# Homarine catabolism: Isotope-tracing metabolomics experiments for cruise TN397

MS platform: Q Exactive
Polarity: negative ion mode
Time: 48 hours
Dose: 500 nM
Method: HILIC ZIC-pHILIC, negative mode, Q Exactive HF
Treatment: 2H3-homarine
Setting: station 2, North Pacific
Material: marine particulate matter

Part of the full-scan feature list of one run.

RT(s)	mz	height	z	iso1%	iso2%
5	85.0396	5.6e5	-	-	-
5	87.0189	5.6e5	-	-	-
5	96.0556	5.5e5	-	-	-
5	112.9982	5.3e5	-	-	-
5	84.0079	5.1e5	-	-	-
5	115.0390	5.0e5	-	-	-
5	110.0237	4.8e5	-	-	-
5	140.0456	4.5e5	-	-	-
5	112.0030	3.4e5	-	-	-
5	99.0553	2.9e5	-	-	-
5	117.0181	2.8e5	-	-	-
5	89.0233	2.5e5	-	-	-
5	129.0547	2.2e5	-	-	-
5	129.0183	9.4e4	-	-	-
5	143.0705	9.3e4	-	-	-
6	73.0157	6.0e5	-	-	-
6	94.0287	6.0e5	-	-	-
6	150.0664	5.7e5	-	-	-
6	175.0619	5.4e5	-	-	-
6	67.0289	4.9e5	-	-	-
6	89.0134	4.4e5	-	-	-
6	149.0460	4.2e5	-	-	-
6	159.0668	4.0e5	-	-	-
6	138.0299	4.0e5	-	-	-
6	161.0461	3.9e5	-	-	-
6	116.0244	3.8e5	-	-	-
6	112.0393	3.7e5	-	-	-
6	162.0665	3.6e5	-	-	-
6	128.0343	3.5e5	-	-	-
6	133.0397	3.5e5	-	-	-
6	84.0192	3.4e5	-	-	-
6	135.0302	3.2e5	-	-	-
6	138.0663	3.1e5	-	-	-
6	187.0618	2.6e5	-	-	-
6	189.0776	2.5e5	-	-	-
6	154.0614	2.4e5	-	-	-
6	173.0463	2.4e5	-	-	-
6	191.0570	2.3e5	-	-	-
6	135.0554	2.2e5	-	-	-
6	147.0302	1.9e5	-	-	-
6	201.0778	1.7e5	-	-	-
6	104.0243	1.7e5	-	-	-
6	151.0616	1.5e5	-	-	-
6	115.0026	1.5e5	-	-	-
6	202.0729	1.4e5	-	-	-
6	103.0026	1.3e5	-	-	-
6	188.0572	1.3e5	-	-	-
6	174.0666	1.2e5	-	-	-
6	93.0447	1.0e5	-	-	-
6	147.0555	9.9e4	-	-	-
6	88.9869	7.5e4	-	-	-
8	98.9657	4.8e5	-	-	-
8	146.9650	4.7e5	-	-	-
9	134.8936	1.7e5	-	-	-
9	161.9128	5.2e4	-	-	-
10	63.9913	1.8e5	-	-	-
10	62.9842	9.6e4	-	-	-
10	124.9829	5.8e4	-	-	-
11	61.0359	9.9e4	-	-	-
11	336.3277	6.8e4	-	-	-
12	117.0910	9.6e4	-	-	-
12	273.0766	8.7e4	-	-	-
12	183.0670	7.1e4	-	-	-
12	134.0588	6.4e4	-	-	-
12	124.0591	5.7e4	-	-	-
13	61.0011	3.7e5	-	-	-
13	61.0174	3.7e5	-	-	-
13	158.0715	1.1e5	-	-	-
13	142.0401	9.6e4	-	-	-
13	133.0591	9.2e4	-	-	-
13	196.0625	6.3e4	-	-	-
13	157.0113	6.2e4	-	-	-
13	146.0463	5.2e4	-	-	-
13	243.0998	5.1e4	-	-	-
14	213.0892	7.7e4	-	-	-
14	191.0932	5.9e4	-	-	-
14	83.0433	5.0e4	-	-	-
15	114.9351	8.7e4	-	-	-
15	61.0271	8.5e4	-	-	-
16	215.0093	5.0e4	-	-	-
18	146.9650	1.8e5	-	-	-
19	61.0006	5.3e5	-	-	-
21	80.0242	6.9e4	-	-	-
25	151.0505	5.6e4	-	-	-
27	214.0806	1.0e5	-	-	-
27	228.0887	6.1e4	-	-	-
27	164.0457	5.7e4	-	-	-
28	121.0509	5.9e5	-	-	-
28	133.0510	5.3e5	1	9	-
28	111.0189	1.6e5	-	-	-
28	185.0826	1.1e5	-	-	-
28	210.0784	9.1e4	-	-	-
28	199.0733	7.7e4	-	-	-
28	178.0614	6.0e4	-	-	-
28	117.0198	5.9e4	-	-	-
28	227.2017	5.5e4	-	-	-
29	184.0623	9.8e4	-	-	-
29	169.0513	6.1e4	-	-	-
29	176.0823	5.9e4	-	-	-
29	200.0572	5.6e4	-	-	-
30	61.0046	6.6e4	-	-	-
30	93.0447	6.0e4	-	-	-
30	187.0733	5.9e4	-	-	-
31	61.0272	8.0e4	-	-	-
31	83.0433	6.3e4	-	-	-
31	127.0139	5.3e4	-	-	-
31	215.0094	5.0e4	-	-	-
32	114.9351	7.9e4	-	-	-
34	170.9962	5.5e4	-	-	-
34	212.2362	5.3e4	-	-	-
34	157.0114	5.2e4	-	-	-
34	211.9116	6.6e4	-	-	-
34	473.2829	5.7e4	-	-	-
34	239.1129	5.6e4	-	-	-
36	95.9749	7.3e4	-	-	-
36	116.0342	6.1e4	-	-	-
37	147.0302	6.5e4	-	-	-
37	112.0393	6.0e4	-	-	-
38	154.0614	5.4e4	-	-	-
42	61.0266	6.4e4	-	-	-
43	139.9372	7.6e4	-	-	-
43	201.0889	5.3e4	-	-	-
43	311.1689	5.1e4	-	-	-
44	61.0010	4.4e5	-	-	-
44	216.0889	1.2e5	-	-	-
44	155.0354	1.0e5	-	-	-
44	213.0890	9.3e4	-	-	-
44	199.0733	8.7e4	-	-	-
44	117.0195	8.4e4	-	-	-
44	183.0670	8.0e4	-	-	-
44	176.0571	7.1e4	-	-	-
44	239.1061	7.0e4	-	-	-
44	131.0435	6.6e4	-	-	-
44	143.0354	5.7e4	-	-	-
44	193.0726	5.5e4	-	-	-
44	170.0465	5.5e4	-	-	-
49	133.0590	1.1e5	-	-	-
49	191.0569	5.4e4	-	-	-
50	122.0713	7.8e4	-	-	-
51	139.0615	6.3e4	-	-	-
52	124.0506	4.1e5	-	-	-
52	61.0012	3.8e5	-	-	-
55	238.1276	6.3e4	-	-	-
55	210.0592	2.9e5	-	-	-
55	68.0242	8.4e4	-	-	-
56	162.0777	1.9e5	-	-	-
56	117.0447	7.3e4	-	-	-
57	89.0133	2.1e5	-	-	-
57	148.0620	1.6e5	-	-	-
57	164.0821	9.7e4	-	-	-
57	146.0463	8.3e4	-	-	-
57	149.0824	7.6e4	-	-	-
57	91.0389	6.3e4	-	-	-
57	147.0555	6.0e4	-	-	-
58	214.0795	1.5e5	-	-	-
58	112.0141	8.4e4	-	-	-
58	249.1774	6.8e4	-	-	-
58	78.9177	6.1e4	-	-	-
59	61.0006	5.8e5	-	-	-
59	211.9122	1.3e5	-	-	-
59	248.7667	9.5e4	-	-	-
59	212.2350	8.0e4	-	-	-
59	116.0343	6.7e4	-	-	-
59	176.0823	6.5e4	-	-	-
59	105.9825	5.8e4	-	-	-
60	122.0349	5.9e5	-	-	-
60	177.0775	2.2e5	-	-	-
60	173.0825	2.0e5	-	-	-
60	213.0735	1.7e5	-	-	-
60	160.0621	1.4e5	-	-	-
60	200.0938	1.4e5	-	-	-
60	80.0242	7.5e4	-	-	-
60	96.0444	6.9e4	-	-	-
60	169.0513	5.9e4	-	-	-
60	100.0029	5.7e4	-	-	-
61	118.0400	5.6e5	1	11	-
61	147.0667	4.9e5	1	10	-
61	90.0086	4.7e5	-	-	-
61	157.0512	4.6e5	-	-	-
61	96.0556	3.9e5	-	-	-
61	107.0240	3.8e5	-	-	-
61	186.0778	3.3e5	-	-	-
61	162.0665	3.2e5	-	-	-
61	108.0556	3.1e5	-	-	-
61	116.0243	2.9e5	-	-	-
61	135.0666	2.8e5	-	-	-
61	149.0460	2.7e5	-	-	-
61	175.0618	2.5e5	-	-	-
61	146.0714	2.4e5	-	-	-
61	108.0192	2.3e5	-	-	-
61	111.0189	2.1e5	-	-	-
61	249.9701	2.0e5	-	-	-
61	189.0776	1.9e5	-	-	-
61	161.0825	1.8e5	-	-	-
61	174.0778	1.7e5	-	-	-
61	146.0351	1.7e5	-	-	-
61	173.0461	1.6e5	-	-	-
61	125.0346	1.6e5	-	-	-
61	120.0192	1.6e5	-	-	-
61	119.0604	1.6e5	-	-	-
61	190.0729	1.6e5	-	-	-
61	94.0399	1.5e5	-	-	-
61	158.0464	1.4e5	-	-	-
61	202.0730	1.4e5	-	-	-
61	188.0933	1.4e5	-	-	-
61	160.0508	1.4e5	-	-	-
61	110.0430	1.3e5	-	-	-
61	165.0775	1.2e5	-	-	-
61	184.0623	1.2e5	-	-	-
61	164.0458	1.2e5	-	-	-
61	156.0559	1.2e5	-	-	-
61	93.0447	1.1e5	-	-	-
61	151.0616	1.1e5	-	-	-
61	147.0303	1.1e5	-	-	-
61	93.0193	1.0e5	-	-	-
61	203.0933	9.8e4	-	-	-
61	119.0352	9.6e4	-	-	-
61	179.0567	9.4e4	-	-	-
61	138.0300	9.4e4	-	-	-
61	143.0354	9.4e4	-	-	-
61	204.0885	9.3e4	-	-	-
61	174.0666	9.2e4	-	-	-
61	211.0734	9.1e4	-	-	-
61	110.0712	8.6e4	-	-	-
61	142.0401	7.9e4	-	-	-
61	188.0573	7.5e4	-	-	-
61	126.0299	7.4e4	-	-	-
61	134.0461	6.6e4	-	-	-
61	151.0504	6.4e4	-	-	-
61	178.0615	6.3e4	-	-	-
61	96.0192	6.3e4	-	-	-
61	158.0352	6.2e4	-	-	-
61	227.1048	5.8e4	-	-	-
61	200.0574	5.4e4	-	-	-
61	137.0541	5.0e4	-	-	-
62	117.0192	1.0e5	-	-	-
62	109.0508	8.5e4	-	-	-
62	128.0343	7.7e4	-	-	-
63	76.9868	5.9e5	-	-	-
63	122.0349	4.0e5	-	-	-
63	93.0083	2.8e5	-	-	-
63	107.0369	1.7e5	-	-	-
63	198.0782	1.6e5	-	-	-
63	141.0006	1.3e5	-	-	-
63	63.9994	1.2e5	-	-	-
63	85.0031	8.2e4	-	-	-
63	94.0035	7.4e4	-	-	-
63	134.0588	7.2e4	-	-	-
63	66.0166	5.9e4	-	-	-
63	201.0888	5.9e4	-	-	-
64	123.0666	1.6e5	-	-	-
64	201.0777	8.7e4	-	-	-
64	187.0732	6.7e4	-	-	-
65	99.0439	5.5e4	-	-	-
65	125.0710	5.9e4	-	-	-
65	157.0113	5.8e4	-	-	-
67	183.0670	8.2e4	-	-	-
71	115.0753	3.0e5	-	-	-
71	115.0026	6.5e4	-	-	-
72	297.1530	7.7e4	-	-	-
72	93.0195	6.0e4	-	-	-
72	311.1688	5.9e4	-	-	-
74	426.9680	9.5e4	-	-	-
74	365.0604	9.4e4	-	-	-
74	401.0275	7.5e4	-	-	-
75	298.9430	4.7e5	-	-	-
75	275.2018	4.7e5	1	20	-
75	343.2280	3.4e5	1	21	-
75	122.0349	2.8e5	-	-	-
75	265.1482	2.1e5	-	-	-
75	116.9274	2.0e5	-	-	-
75	248.0801	1.6e5	-	-	-
75	189.0777	1.6e5	-	-	-
75	351.0451	1.5e5	-	-	-
75	365.2697	1.2e5	-	-	-
75	207.0511	1.1e5	-	-	-
75	229.1960	1.0e5	-	-	-
75	225.0890	8.5e4	-	-	-
75	164.0822	8.2e4	-	-	-
75	61.0041	7.2e4	-	-	-
75	309.1377	6.9e4	-	-	-
75	360.2264	1.1e5	-	-	-
75	299.2017	8.2e4	-	-	-
75	297.2437	5.4e4	-	-	-
75	78.9177	5.3e4	-	-	-
76	251.2017	5.8e5	1	23	-
77	315.1966	2.9e5	-	-	-
77	301.0482	1.8e5	-	-	-
77	315.0640	1.4e5	-	-	-
77	241.1809	1.3e5	-	-	-
77	287.0325	1.2e5	-	-	-
77	309.1713	1.2e5	-	-	-
77	295.2279	1.1e5	-	-	-
77	257.2122	9.2e4	-	-	-
77	239.1287	8.7e4	-	-	-
77	287.1654	8.6e4	-	-	-
77	381.2653	6.6e4	-	-	-
77	319.2284	6.3e4	-	-	-
77	417.0220	5.4e4	-	-	-
77	241.0722	5.1e4	-	-	-
78	359.2231	4.8e5	-	-	-
78	223.1701	4.2e5	1	16	-
78	293.2124	3.0e5	1	25	-
78	215.1649	2.2e5	-	-	-
78	207.1387	9.3e4	-	-	-
78	336.2266	7.7e4	-	-	-
78	357.2074	6.9e4	-	-	-
79	293.1762	4.7e5	1	21	-
79	213.1858	2.4e5	-	-	-
79	231.1390	2.4e5	-	-	-
79	197.1543	2.1e5	-	-	-
79	219.1388	1.8e5	-	-	-
79	313.1812	1.7e5	-	-	-
79	237.0355	1.4e5	-	-	-
79	195.0509	8.9e4	-	-	-
79	241.1446	7.6e4	-	-	-
79	217.1231	6.7e4	-	-	-
79	203.0932	6.7e4	-	-	-
79	93.0276	6.2e4	-	-	-
79	168.9886	6.0e4	-	-	-
80	269.2124	5.7e5	1	16	-
80	331.1917	4.6e5	1	23	-
80	337.2388	4.6e5	1	26	-
80	265.1812	3.4e5	1	19	-
80	267.1966	3.3e5	1	22	-
80	221.1545	2.7e5	-	-	-
80	305.1760	2.2e5	-	-	-
80	297.1707	1.5e5	-	-	-
80	273.0029	1.3e5	-	-	-
80	261.1497	1.2e5	-	-	-
80	345.1708	1.2e5	-	-	-
80	295.1917	8.8e4	-	-	-
80	239.1653	7.9e4	-	-	-
80	321.2070	7.5e4	-	-	-
80	353.0103	6.2e4	-	-	-
81	194.0431	5.1e5	2	21	-
81	185.1541	4.0e5	-	-	-
81	335.2233	3.0e5	-	-	-
81	193.1229	3.0e5	-	-	-
81	214.6095	1.9e5	-	-	-
81	195.1385	1.6e5	-	-	-
81	179.0707	1.2e5	-	-	-
81	243.1965	1.2e5	-	-	-
81	271.2280	9.1e4	-	-	-
81	183.0670	8.5e4	-	-	-
81	251.0513	8.2e4	-	-	-
81	401.0880	8.2e4	-	-	-
81	222.1580	7.6e4	-	-	-
81	316.2003	7.2e4	-	-	-
81	117.0447	6.3e4	-	-	-
82	122.0349	4.5e5	-	-	-
82	307.1918	3.5e5	1	27	-
82	353.2337	2.8e5	1	26	-
82	191.1073	2.4e5	-	-	-
82	355.2493	2.3e5	-	-	-
82	259.1915	1.5e5	-	-	-
82	375.2180	1.4e5	-	-	-
82	283.1915	1.2e5	-	-	-
82	285.2072	1.1e5	-	-	-
82	185.0825	1.0e5	-	-	-
82	245.1546	9.5e4	-	-	-
82	84.0272	9.4e4	-	-	-
82	373.2025	6.2e4	-	-	-
82	115.0502	5.9e4	-	-	-
82	319.2184	5.5e4	-	-	-
82	80.0242	5.3e4	-	-	-
83	349.2024	5.8e5	1	28	-
83	309.2074	4.0e5	1	25	-
83	377.2336	3.5e5	1	36	-
83	118.9915	2.8e5	-	-	-
83	189.6179	2.1e5	-	-	-
83	249.1498	1.1e5	-	-	-
83	76.0028	1.1e5	-	-	-
83	277.1448	1.1e5	-	-	-
83	211.1335	1.1e5	-	-	-
83	181.1228	8.0e4	-	-	-
83	321.1709	7.8e4	-	-	-
84	187.1334	3.5e5	-	-	-
84	173.1176	2.7e5	-	-	-
84	213.1493	1.4e5	-	-	-
84	391.2131	1.0e5	-	-	-
84	179.1071	9.6e4	-	-	-
84	237.1132	7.9e4	-	-	-
84	253.1446	7.8e4	-	-	-
84	311.2228	6.9e4	-	-	-
84	94.0035	5.3e4	-	-	-
85	90.0086	4.2e5	-	-	-
85	76.9868	3.9e5	-	-	-
85	172.0622	3.3e5	-	-	-
85	144.0558	2.6e5	-	-	-
85	161.0825	2.2e5	-	-	-
85	167.1070	2.1e5	-	-	-
85	237.1496	1.4e5	-	-	-
85	120.0193	1.3e5	-	-	-
85	188.0934	1.3e5	-	-	-
85	229.1807	1.2e5	-	-	-
85	169.1227	1.1e5	-	-	-
85	235.1337	1.1e5	-	-	-
85	169.0512	1.0e5	-	-	-
85	148.9517	1.0e5	-	-	-
